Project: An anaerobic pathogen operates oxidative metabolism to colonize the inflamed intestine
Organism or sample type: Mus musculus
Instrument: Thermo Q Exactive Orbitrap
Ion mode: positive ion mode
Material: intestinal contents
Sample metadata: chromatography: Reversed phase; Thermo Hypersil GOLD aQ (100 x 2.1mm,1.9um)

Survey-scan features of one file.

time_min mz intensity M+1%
0.87 82.0143 2.3e7 -
0.87 100.0245 1.7e7 -
0.87 74.5305 1.3e7 -
0.87 74.0322 1.2e7 -
0.87 82.5376 2.1e8 -
0.87 125.9863 3.0e7 -
0.87 112.0061 1.3e7 -
0.87 167.0129 9.3e6 -
0.88 73.5318 9.8e7 1
0.88 153.0329 1.3e7 -
0.88 110.0086 8.9e7 -
0.88 128.0192 6.1e7 -
0.88 94.0453 4.0e7 1
0.88 83.0379 3.6e7 -
0.89 110.0086 1.1e8 15
0.89 151.0353 1.0e8 14
0.89 83.5363 3.9e7 -
0.89 74.0329 1.5e7 -
0.89 79.0182 1.0e7 -
0.90 74.5305 1.8e7 -
0.90 123.0403 1.7e7 4
0.90 90.5262 4.2e7 -
0.90 82.0143 4.0e7 -
0.90 100.0245 3.1e7 2
0.90 91.5427 1.3e7 -
0.90 239.9666 1.3e7 4
0.90 94.0453 5.2e7 -
0.90 81.5211 4.0e7 1
0.90 125.9863 3.8e7 4
0.90 241.9996 2.4e7 3
0.90 265.0156 2.3e7 24
0.90 70.0126 2.1e7 -
0.90 112.0061 1.8e7 4
0.90 167.0129 1.5e7 6
0.91 73.5318 1.3e8 0
0.91 110.0086 1.2e8 -
0.91 128.0192 7.0e7 14
0.91 84.9601 2.3e7 2
0.91 123.0403 1.8e7 4
0.91 223.9891 1.7e7 4
0.91 147.1129 1.1e7 -
0.91 82.5376 3.0e8 1
0.91 83.0381 3.9e7 -
0.91 74.5305 1.9e7 -
0.91 74.0322 1.7e7 -
0.92 83.5363 4.5e7 -
0.92 70.0126 2.1e7 -
0.92 83.0391 2.0e7 -
0.92 153.0329 1.7e7 5
0.92 111.0094 1.5e7 -
0.93 82.5376 2.8e8 1
0.93 73.5318 1.3e8 -
0.93 90.5262 4.4e7 -
0.93 82.0143 4.0e7 -
0.93 175.1190 1.3e7 -
0.93 152.0367 1.3e7 -
0.93 79.0182 1.1e7 -
0.94 147.1129 4.5e7 7
0.94 83.5363 4.4e7 -
0.94 123.0403 1.4e7 -
0.94 110.0086 9.2e7 13
0.95 130.0863 1.2e7 -
0.97 90.9770 1.7e7 -
0.99 104.1071 2.0e7 -
0.99 226.9516 4.0e7 -
0.99 175.1191 3.0e7 -
1.00 362.9263 9.3e6 7
1.00 242.9256 2.3e7 3
1.00 158.9642 1.3e7 2
1.01 90.9770 3.1e7 1
1.01 104.1070 8.3e7 -
1.02 104.1071 6.6e8 -
1.03 207.2068 1.3e7 11
1.03 243.1835 3.9e7 10
1.04 104.1070 8.7e8 5
1.04 151.6257 4.5e7 17
1.04 114.0662 4.1e7 -
1.04 175.1191 4.0e7 7
1.04 90.0553 2.9e7 4
1.04 217.0684 2.3e7 9
1.04 203.0527 1.8e7 7
1.04 148.0604 9.5e7 -
1.04 130.0499 2.4e7 -
1.04 132.0768 1.7e7 -
1.04 319.1612 1.4e7 15
1.04 290.1458 1.4e7 12
1.04 132.0656 1.3e7 -
1.04 262.1397 1.4e7 9
1.04 203.1504 9.4e6 -
1.05 114.0662 1.8e8 4
1.05 118.0862 3.6e7 -
1.05 134.0448 2.0e7 4
1.05 120.0655 2.0e7 5
1.05 147.0765 1.6e7 5
1.05 148.0605 1.4e8 6
1.05 191.0663 2.5e7 6
1.05 229.1296 1.5e7 10
1.06 114.0662 1.9e8 4
1.06 132.0768 8.9e7 -
1.06 262.1034 1.4e7 11
1.06 227.1251 1.1e7 10
1.07 116.0706 2.1e8 0
1.07 132.0768 9.6e7 4
1.08 118.0862 5.0e7 -
1.08 146.1177 3.0e7 7
1.08 235.0925 1.5e7 9
1.08 161.0922 1.1e7 7
1.08 116.0705 2.8e8 0
1.08 189.1235 2.0e7 9
1.08 117.0739 1.5e7 8
1.09 205.0820 1.8e7 -
1.09 134.1176 1.1e7 6
1.09 101.0598 9.8e6 -
1.10 244.0929 1.7e7 10
1.10 292.1138 1.4e7 12
1.10 350.1193 1.3e7 13
1.10 112.0505 9.3e6 -
1.10 263.0874 1.8e7 10
1.11 118.0861 3.0e8 0
1.11 101.0598 4.7e7 6
1.11 320.1088 2.3e7 15
1.11 119.0896 1.7e7 6
1.11 349.1353 1.0e7 14
1.11 100.0759 3.1e7 5
1.12 256.0815 1.4e7 14
1.13 205.0820 3.9e7 8
1.13 378.1142 1.8e7 13
1.13 141.0659 3.7e7 -
1.14 332.1563 1.3e7 17
1.15 84.0812 2.3e7 -
1.15 361.1716 2.1e7 14
1.15 174.0762 1.3e7 8
1.16 139.0503 1.8e7 6
1.16 348.1764 1.0e7 15
1.16 304.1502 3.6e7 13
1.16 321.1292 3.1e7 13
1.16 132.1132 1.8e7 6
1.17 392.1298 1.2e7 16
1.17 334.1243 1.3e7 13
1.18 118.0861 1.5e8 6
1.18 126.1365 5.8e7 5
1.18 72.0808 2.6e7 5
1.18 80.1313 1.0e7 5
1.21 84.0813 1.8e7 -
1.25 84.0812 1.9e7 -
1.25 124.0394 1.7e7 7
1.26 124.0394 1.6e7 -
1.27 84.0812 2.1e7 -
1.29 84.0813 2.1e7 -
1.29 118.0862 1.9e7 -
1.31 84.0812 2.1e7 -
1.31 118.0862 2.3e7 -
1.31 150.0584 9.4e6 6
1.32 84.0812 2.2e7 -
1.34 126.1365 1.1e7 -
1.35 118.0862 3.1e7 -
1.35 84.0813 2.2e7 -
1.35 126.1366 9.6e6 -
1.36 118.0862 3.5e7 -
1.38 361.1716 1.6e7 17
1.38 304.1503 2.5e7 13
1.38 255.1339 1.7e7 13
1.39 84.0812 2.4e7 -
1.39 383.2288 1.2e7 17
1.39 321.1292 1.1e7 14
1.40 150.0584 1.8e7 -
1.40 137.0459 1.3e7 11
1.40 145.1337 1.2e7 7
1.40 124.0394 8.6e7 6
1.40 137.0459 2.4e7 6
1.40 133.0319 1.8e7 5
1.40 301.1507 1.4e7 13
1.40 204.1232 9.6e6 16
1.41 150.0585 1.2e8 5
1.41 246.1272 5.1e7 20
1.41 229.1548 4.5e7 11
1.41 491.2469 3.2e7 20
1.41 230.1864 1.2e7 12
1.41 303.1187 3.2e7 13
1.41 160.1333 1.2e7 10
1.44 271.1400 5.4e7 13
1.45 268.1040 2.0e7 11
1.46 84.0812 2.6e7 -
1.46 213.1234 9.8e6 11
1.47 182.0813 1.9e7 -
1.48 84.0812 2.6e7 -
1.49 182.0813 1.2e8 0
1.49 84.0812 2.7e7 6
1.49 165.0547 1.3e7 9
1.49 183.0846 1.2e7 4
1.49 136.0758 1.0e7 8
1.51 252.1091 1.8e7 11
1.52 267.1339 3.9e7 14
1.52 84.0812 2.6e7 -
1.52 284.0989 2.9e7 11
1.54 137.0459 5.9e7 -
1.56 137.0459 7.1e7 6
1.56 269.0880 5.5e7 11
1.56 84.0812 2.6e7 -
1.56 537.1689 1.6e7 20
1.57 137.0459 5.5e7 7
1.59 304.1503 9.9e6 13
1.60 84.0813 2.2e7 -
1.60 84.0812 2.4e7 -
1.61 84.0813 2.1e7 -
1.62 84.0813 2.6e7 -
1.64 226.1551 1.2e7 12
1.64 271.1401 1.2e7 13
1.64 101.0235 9.6e6 -
1.68 84.0812 2.8e7 -
1.68 153.0659 1.0e7 -
1.68 189.1234 1.5e7 9
1.69 137.0459 1.5e7 -
1.69 132.1019 1.4e7 -
1.69 153.0659 1.0e7 7
1.70 137.0459 2.2e7 6
1.71 84.0812 2.6e7 7
1.71 86.0968 3.5e7 7
1.72 86.0968 4.0e7 6
1.72 133.1053 1.1e7 3
1.73 132.1019 1.6e8 0
1.73 86.0968 3.9e7 6
1.73 84.0813 2.5e7 -
1.76 84.0812 2.6e7 -
1.76 86.0969 1.2e7 -
1.77 132.1019 2.8e7 -
1.79 84.0812 2.8e7 -
1.84 86.0968 1.3e7 -
1.86 132.1019 2.8e8 7
1.86 84.0812 2.6e7 -
1.87 86.0968 4.7e7 0
1.87 132.1019 3.0e8 7
1.88 132.1018 3.0e8 7
1.88 84.0812 2.8e7 7
1.88 229.1547 1.4e7 11
1.89 86.0969 3.9e7 -
1.89 347.1560 9.4e6 16
1.89 86.0968 4.6e7 -
1.90 133.1052 1.0e7 -
1.91 233.1132 1.3e7 9
1.92 84.0812 2.5e7 -
1.93 298.1146 1.2e7 11
1.93 84.0812 2.6e7 -
1.95 84.0813 2.5e7 -
1.96 434.1889 7.9e7 18
1.96 84.0812 2.8e7 -
1.98 84.0812 2.9e7 -
1.99 84.0812 2.6e7 -
1.99 254.1611 1.6e7 12
2.01 84.0812 2.5e7 -
2.03 84.0812 2.7e7 -
2.07 265.0853 1.3e7 9
2.08 84.0812 2.5e7 -
2.09 84.0812 2.7e7 -
2.14 84.0812 2.6e7 -
2.17 348.1401 1.3e7 14
2.18 84.0812 2.8e7 -
2.20 84.0813 2.4e7 -
2.21 285.1557 1.0e7 12
2.21 84.0812 2.7e7 -
2.24 84.0812 2.7e7 -
2.26 290.1346 1.2e7 12
2.28 84.0812 2.7e7 -
2.28 84.0812 2.4e7 -
2.35 84.0812 2.8e7 -
2.36 297.1081 2.3e7 14
2.38 84.0812 2.9e7 -
2.39 84.0812 2.9e7 -
2.41 84.0812 3.0e7 -
2.42 84.0812 2.9e7 -
2.45 84.0813 2.7e7 -
2.45 84.0812 2.9e7 -
2.49 127.0502 1.2e7 5
2.49 84.0812 2.7e7 -
2.51 84.0812 2.5e7 -
2.51 127.0502 1.0e7 -
2.54 84.0812 2.2e7 -
2.55 84.0813 2.5e7 -
2.58 84.0812 2.5e7 -
2.59 84.0812 2.5e7 -
2.60 84.0812 2.2e7 -
2.63 84.0812 2.5e7 -
2.64 84.0813 2.3e7 -
2.68 84.0812 2.6e7 -
2.73 84.0812 2.6e7 -
2.73 174.1366 3.1e7 3
2.77 174.1365 8.8e7 10
2.77 128.1310 1.5e7 9
2.78 84.0812 2.8e7 0
2.81 84.0812 2.2e7 -
2.81 84.0812 2.8e7 -
2.82 84.0813 2.6e7 -
2.82 120.0807 2.5e7 -
2.84 120.0807 4.6e7 -
2.84 166.0863 1.8e8 0
2.84 120.0808 4.5e7 -
2.84 84.0812 2.9e7 5
2.84 167.0896 1.8e7 5
2.86 166.0863 1.8e8 9
2.88 84.0812 2.7e7 -
2.89 120.0808 1.8e7 6
2.95 84.0812 2.5e7 -
3.04 84.0812 2.7e7 -
3.05 84.0812 2.6e7 -
3.08 84.0812 2.5e7 -
3.13 84.0812 2.7e7 0
3.14 84.0812 2.4e7 0
3.16 84.0813 2.4e7 0
3.23 84.0812 2.9e7 -
3.29 84.0812 2.5e7 -
3.30 84.0812 2.8e7 -
3.30 398.1415 9.6e6 14
3.32 84.0812 2.9e7 -
3.33 84.0812 3.0e7 0
3.37 84.0812 2.9e7 -
3.40 84.0812 2.8e7 -
3.41 220.1180 2.5e7 9
3.43 84.0813 2.6e7 -
3.44 84.0812 3.1e7 -
3.46 312.1301 1.0e7 13
3.47 84.0812 2.5e7 0
3.49 84.0812 2.7e7 0
3.50 84.0812 2.8e7 0
3.52 297.1445 1.5e7 14
3.55 84.0812 3.0e7 6
3.58 84.0812 2.6e7 -
3.60 84.0812 2.9e7 -
3.60 84.0812 2.8e7 -
3.62 84.0812 2.8e7 -
3.68 84.0812 2.8e7 -
3.69 84.0812 3.0e7 -
3.73 84.0813 2.6e7 0
3.75 84.0812 2.8e7 -
3.80 84.0812 2.9e7 -
3.82 84.0812 2.9e7 -
3.85 84.0812 3.1e7 -
3.86 84.0812 2.9e7 -
3.88 84.0812 2.7e7 -
3.89 84.0812 3.0e7 0
3.91 84.0812 2.8e7 -
3.92 84.0812 3.0e7 -
3.94 84.0812 2.8e7 -
4.00 84.0812 2.7e7 -
4.02 84.0812 2.9e7 -
4.04 84.0812 2.6e7 -
4.05 84.0813 2.9e7 -
4.06 84.0812 3.0e7 -
4.11 84.0812 2.4e7 -
4.12 84.0812 2.6e7 -
4.16 84.0813 2.7e7 -
4.17 84.0812 2.8e7 -
4.19 84.0812 2.9e7 -
4.22 84.0812 2.9e7 0
4.24 247.1288 5.5e7 11
4.25 84.0812 3.0e7 -
4.30 84.0812 2.3e7 -
4.31 84.0812 2.6e7 -
4.34 84.0812 2.5e7 -
4.36 84.0812 2.7e7 -
4.40 84.0812 2.6e7 -
4.43 84.0812 2.3e7 -
4.46 84.0812 2.3e7 -
4.47 84.0812 2.5e7 -
4.49 84.0812 2.6e7 -
4.50 84.0812 2.5e7 -
4.50 84.0812 2.9e7 -
4.51 311.1599 3.2e7 16
4.51 362.1555 1.2e7 15
4.53 84.0812 2.8e7 -
4.56 208.1160 2.5e7 12
4.58 205.0972 3.8e7 -
4.58 188.0706 1.3e7 12
4.61 84.0812 2.5e7 -
4.63 84.0812 2.2e7 -
4.64 84.0812 2.4e7 -
4.67 84.0812 2.3e7 -
4.67 84.0813 2.3e7 -
4.70 84.0812 2.3e7 -
4.72 247.1289 1.4e7 11
4.73 84.0812 2.4e7 -
4.80 84.0812 2.4e7 -
4.81 84.0812 2.2e7 -
4.85 84.0812 2.4e7 -
4.86 84.0813 2.3e7 -
4.89 84.0812 2.3e7 -
4.96 84.0812 2.1e7 -
4.99 84.0812 2.0e7 -
5.05 281.1131 6.3e7 14
5.05 84.0812 2.4e7 -
5.11 84.0812 2.2e7 -
5.13 84.0812 2.1e7 -
5.16 84.0812 2.3e7 -
5.20 84.0812 1.9e7 -
5.22 84.0813 1.9e7 -
5.24 84.0812 1.9e7 -
5.25 84.0813 1.9e7 -
5.26 84.0812 2.1e7 -
5.29 84.0813 2.0e7 -
5.32 84.0812 2.0e7 -
5.35 84.0813 1.8e7 -
